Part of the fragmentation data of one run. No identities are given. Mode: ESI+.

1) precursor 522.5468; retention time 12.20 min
high (over 20%)	226.810 254.125 270.144 271.151 519.235 520.213 520.259 520.954
mid (5 to 20%)	296.163 519.021

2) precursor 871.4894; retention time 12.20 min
high (over 20%)	226.811 532.928 591.901 592.902 593.907
mid (5 to 20%)	158.866 294.759 498.588 533.916 566.536

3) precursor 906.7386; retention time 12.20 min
high (over 20%)	226.810 227.817 498.593 702.422 902.999 903.999
mid (5 to 20%)	158.864 362.704 566.527 634.478

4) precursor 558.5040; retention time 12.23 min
high (over 20%)	158.864 158.883 216.784 288.742 354.665 444.682 523.333 555.027 555.974 556.042

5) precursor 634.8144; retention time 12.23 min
high (over 20%)	158.864 226.808 294.751 362.701
mid (5 to 20%)	108.062 227.813 363.693 537.250 630.999 633.012

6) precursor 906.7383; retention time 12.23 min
high (over 20%)	226.809 362.700 634.477 702.419 902.997 903.997
mid (5 to 20%)	158.864 294.752 459.941 770.358

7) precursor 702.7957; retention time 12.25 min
high (over 20%)	158.865 226.809 362.703 498.588 566.529
mid (5 to 20%)	227.810 294.750 663.047 699.050 701.154

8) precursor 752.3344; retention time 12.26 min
high (over 20%)	226.809 708.931 709.937 710.931 711.932
mid (5 to 20%)	685.004 692.926 694.920 712.929 749.061

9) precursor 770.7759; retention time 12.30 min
high (over 20%)	158.863 226.809 498.589 566.536
mid (5 to 20%)	294.761 362.701 634.482 702.432 728.025 768.879

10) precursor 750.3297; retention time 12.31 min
high (over 20%)	226.809 708.934 709.935 710.932 746.376 747.368 748.374
mid (5 to 20%)	215.022 685.001 711.926

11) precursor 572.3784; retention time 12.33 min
high (over 20%)	226.806 369.867 370.929 499.024 515.045 516.238 528.587 569.313 569.983 570.193

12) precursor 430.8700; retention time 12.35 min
high (over 20%)	158.863 226.809
mid (5 to 20%)	119.106 185.800 227.809 428.928 429.045
low (up to 5%)	164.984 278.985 428.043

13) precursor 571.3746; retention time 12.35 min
high (over 20%)	122.969 158.864 326.954 499.022 515.040 515.194 523.248 534.143 540.001 568.945

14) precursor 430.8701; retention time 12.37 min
high (over 20%)	226.809
mid (5 to 20%)	158.866 227.813 294.750 312.092 362.701
low (up to 5%)	160.871 199.863 311.099 428.979

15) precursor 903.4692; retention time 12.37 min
high (over 20%)	226.809 294.750 634.473 702.419
mid (5 to 20%)	158.863 362.698 494.253 498.590 566.537 574.898

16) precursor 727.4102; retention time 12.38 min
high (over 20%)	685.004 686.004
mid (5 to 20%)	226.810 687.007
low (up to 5%)	90.916 216.782 356.910 498.582 657.920 688.015

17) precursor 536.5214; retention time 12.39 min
high (over 20%)	158.912 226.877 256.179 265.876 268.214 473.240 492.859 503.160 520.364 533.409

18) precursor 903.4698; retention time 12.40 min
high (over 20%)	226.881 362.811 498.747 702.640 770.610
mid (5 to 20%)	158.914 430.772 520.078 576.100 634.680

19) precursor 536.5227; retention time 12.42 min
high (over 20%)	158.959 226.953 282.309 283.275 284.296 288.811 473.202 504.311 533.333 534.558

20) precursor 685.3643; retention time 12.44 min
high (over 20%)	148.037 158.963 183.104 226.952 227.955 362.944 465.208 502.073 515.877 613.331

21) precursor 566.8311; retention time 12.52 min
high (over 20%)	158.948 226.929 362.890 430.872
mid (5 to 20%)	175.943 227.931 363.893 431.872 498.847 565.302

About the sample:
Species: Cyanobacteria
MS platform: maXis
Preparation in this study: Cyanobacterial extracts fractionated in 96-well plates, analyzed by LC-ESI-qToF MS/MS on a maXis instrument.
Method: LC-ESI-qToF MS/MS, maXis
Title: Cyanobacteria
